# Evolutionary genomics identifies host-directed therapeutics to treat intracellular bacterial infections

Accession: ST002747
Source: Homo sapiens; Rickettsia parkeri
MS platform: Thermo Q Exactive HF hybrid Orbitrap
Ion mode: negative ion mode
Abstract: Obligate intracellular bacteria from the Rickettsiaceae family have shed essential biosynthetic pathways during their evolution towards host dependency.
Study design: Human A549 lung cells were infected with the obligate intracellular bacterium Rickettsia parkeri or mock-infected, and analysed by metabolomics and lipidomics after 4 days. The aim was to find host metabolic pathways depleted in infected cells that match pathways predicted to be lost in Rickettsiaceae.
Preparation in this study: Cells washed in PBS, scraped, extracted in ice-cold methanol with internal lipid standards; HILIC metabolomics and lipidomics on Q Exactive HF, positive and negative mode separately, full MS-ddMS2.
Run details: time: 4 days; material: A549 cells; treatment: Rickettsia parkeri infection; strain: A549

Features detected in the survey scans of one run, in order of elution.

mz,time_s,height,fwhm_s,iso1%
408.7885,61,4.9e5,1,-
138.8601,61,4.3e5,1,-
98.9068,61,1.9e5,2,-
189.9316,61,1.2e6,1,22
144.9432,61,1.1e6,1,-
306.7725,61,1.0e6,1,-
308.7696,61,9.1e5,1,-
298.8350,61,7.9e5,1,-
92.9200,61,4.9e5,2,-
145.9417,61,4.8e5,1,-
138.9068,61,4.8e5,2,-
306.8685,61,4.6e5,1,-
207.8367,61,4.4e5,1,-
482.7893,61,4.4e5,1,-
334.8634,61,4.3e5,1,-
205.8397,61,4.1e5,2,-
335.8618,61,3.5e5,1,-
147.9390,61,3.5e5,1,-
310.7665,61,3.3e5,1,-
300.8317,61,2.6e5,1,-
100.9534,61,2.1e5,1,-
98.9491,61,2.0e5,2,-
288.8064,61,2.0e5,1,-
123.9019,61,1.9e5,2,-
240.9109,61,1.6e5,3,-
90.9335,61,1.6e5,2,-
340.8544,61,1.6e5,1,-
376.8513,61,1.6e5,1,-
96.9601,61,1.6e5,1,-
105.9358,61,1.5e5,1,-
290.8033,61,1.3e5,1,-
209.8337,61,1.2e5,2,-
320.7948,61,1.2e5,1,-
325.8327,61,1.2e5,1,-
130.0873,61,1.1e5,3,-
210.0593,61,9.7e4,2,-
187.8610,62,1.1e6,1,-
318.7981,62,1.0e6,1,-
197.8898,62,8.9e5,1,-
174.8649,62,8.9e5,1,-
189.8581,62,6.2e5,1,-
158.8466,62,5.2e5,3,-
130.8751,62,4.4e5,1,-
207.9185,62,3.6e5,1,-
124.8856,62,3.4e5,1,-
472.8340,62,3.3e5,1,-
178.9042,62,3.2e5,1,-
166.8332,62,2.8e5,1,-
404.8463,62,2.7e5,1,-
194.9242,62,2.6e5,1,-
203.9367,62,2.6e5,3,-
321.8722,62,2.4e5,2,-
248.8871,62,2.3e5,3,-
324.8347,62,2.3e5,2,-
215.8685,62,2.2e5,1,-
161.8425,62,2.1e5,3,-
141.8679,62,2.0e5,1,-
207.9311,62,1.9e5,1,-
462.8050,62,1.8e5,1,-
314.8061,62,1.8e5,1,-
148.9186,62,1.8e5,1,-
94.9170,62,1.7e5,2,-
171.8710,62,1.6e5,2,-
217.8656,62,1.6e5,1,-
225.8974,62,1.6e5,1,-
78.9591,62,1.5e5,1,-
476.7764,62,1.4e5,1,-
191.8551,62,1.3e5,1,-
143.8650,62,1.1e5,1,-
157.8630,62,1.1e5,1,-
125.8729,62,1.0e5,1,-
256.9207,62,9.8e4,3,-
91.0592,62,9.3e4,4,-
362.8756,62,8.3e5,3,24
349.8671,62,2.4e5,3,-
90.9882,62,2.4e5,2,-
152.0353,62,8.6e5,2,-
101.0244,62,2.7e5,13,-
197.0203,63,4.5e5,2,-
104.9538,63,3.2e5,4,-
268.0684,63,1.3e5,2,-
280.9667,63,1.2e5,2,-
187.9418,63,9.6e5,10,-
299.9191,63,9.6e5,3,12
102.9568,63,9.0e5,3,-
61.9883,63,8.1e5,3,-
232.9313,63,7.8e5,5,16
180.9731,63,4.8e5,4,-
248.9606,63,4.2e5,3,-
134.0472,63,4.1e5,8,-
326.9035,63,3.8e5,3,-
337.2057,63,3.6e5,2,18
229.9372,63,3.5e5,15,-
233.1547,63,2.7e5,18,-
228.0700,63,2.7e5,17,-
151.0400,63,2.2e5,2,-
199.1339,63,2.2e5,3,-
367.9068,63,2.1e5,2,-
233.9299,63,1.9e5,5,-
316.9479,63,1.9e5,3,-
289.8904,63,1.9e5,4,-
361.1667,63,1.7e5,2,-
140.9860,63,1.7e5,17,-
390.8705,63,1.6e5,9,-
316.8751,63,1.6e5,3,-
281.2123,63,1.6e5,2,-
384.8619,63,1.5e5,3,-
68.0142,63,1.5e5,11,-
128.0353,63,1.5e5,17,-
186.9339,63,1.5e5,3,21
187.0071,63,1.4e5,2,-
357.8780,63,1.0e5,2,-
114.9898,63,1.0e5,5,-
260.9162,63,9.2e4,3,-
172.9913,64,4.9e5,2,-
109.0407,64,4.1e5,3,-
92.9280,64,3.0e5,4,-
136.0516,64,2.3e5,2,-
128.9595,64,2.1e5,5,-
238.9317,64,1.6e5,2,-
306.9192,64,1.2e5,3,-
267.1604,64,1.2e5,2,-
281.1161,64,1.1e5,2,-
119.9470,64,1.0e5,3,-
170.9441,64,9.8e4,4,-
122.0359,64,3.4e5,2,-
95.0251,64,2.3e5,3,-
279.1637,64,1.8e5,2,-
129.9757,64,1.3e5,4,-
88.0040,64,9.6e4,17,-
253.1446,64,5.3e5,2,16
144.0454,64,3.4e5,2,-
92.0070,64,2.8e5,17,-
148.0706,64,2.0e5,2,-
106.0411,64,1.9e5,3,-
185.0504,64,1.6e5,2,-
249.1496,64,1.3e5,3,-
155.8741,65,7.3e5,1,-
157.8720,65,3.7e5,1,-
277.1446,65,3.6e5,2,-
130.9925,65,2.4e5,9,-
90.9875,65,2.2e5,6,-
92.0254,65,1.8e5,3,-
401.1229,65,1.6e5,1,-
286.8838,65,1.5e5,1,-
127.0400,65,1.2e5,5,-
241.1445,65,1.1e5,6,-
154.0146,65,9.3e4,2,-
333.1355,65,8.6e5,2,-
178.9772,65,7.4e5,2,-
323.1067,65,3.2e5,2,-
66.2874,65,1.7e5,2,-
325.1844,65,1.6e5,2,-
452.0817,65,1.6e5,2,-
211.1339,65,1.5e5,3,-
230.8429,65,1.5e5,2,-
66.2885,65,1.3e5,2,-
184.8482,65,1.3e5,2,-
218.8172,66,1.2e6,2,-
243.8204,66,1.2e6,2,-
220.8142,66,1.1e6,2,-
187.8422,66,6.5e5,3,-
216.8834,66,6.4e5,2,-
203.9059,66,5.0e5,2,-
204.8593,66,4.5e5,2,-
193.8771,66,4.1e5,2,-
135.0451,66,3.9e5,2,-
222.8112,66,3.8e5,2,-
181.8530,66,3.6e5,2,-
280.8254,66,3.4e5,2,-
210.8673,66,3.3e5,2,-
244.9091,66,3.0e5,2,-
251.8524,66,2.8e5,2,-
381.2318,66,2.5e5,2,-
182.8745,66,2.3e5,2,-
228.8461,66,2.2e5,2,-
186.9036,66,1.6e5,2,-
168.1029,66,1.1e5,2,-
195.8740,66,1.0e5,2,-
111.0200,66,1.0e5,13,-
212.8642,66,9.5e4,2,-
533.2920,66,6.0e5,2,27
278.8285,66,5.1e5,2,-
273.1345,66,4.4e5,2,-
352.1588,66,3.7e5,2,-
329.1525,66,2.6e5,2,-
523.2636,66,2.2e5,2,-
221.1547,66,1.7e5,2,-
236.1054,66,1.7e5,1,-
361.1634,66,1.5e5,2,-
215.0925,66,1.3e5,3,-
185.1182,66,1.1e5,6,-
311.1688,67,4.3e5,2,16
197.1183,67,2.6e5,3,-
227.1290,67,2.0e5,4,-
259.0011,67,2.0e5,15,-
121.9131,67,1.2e5,3,-
341.0043,67,1.1e5,13,-
171.1026,67,4.1e5,3,10
353.2004,67,1.2e6,2,19
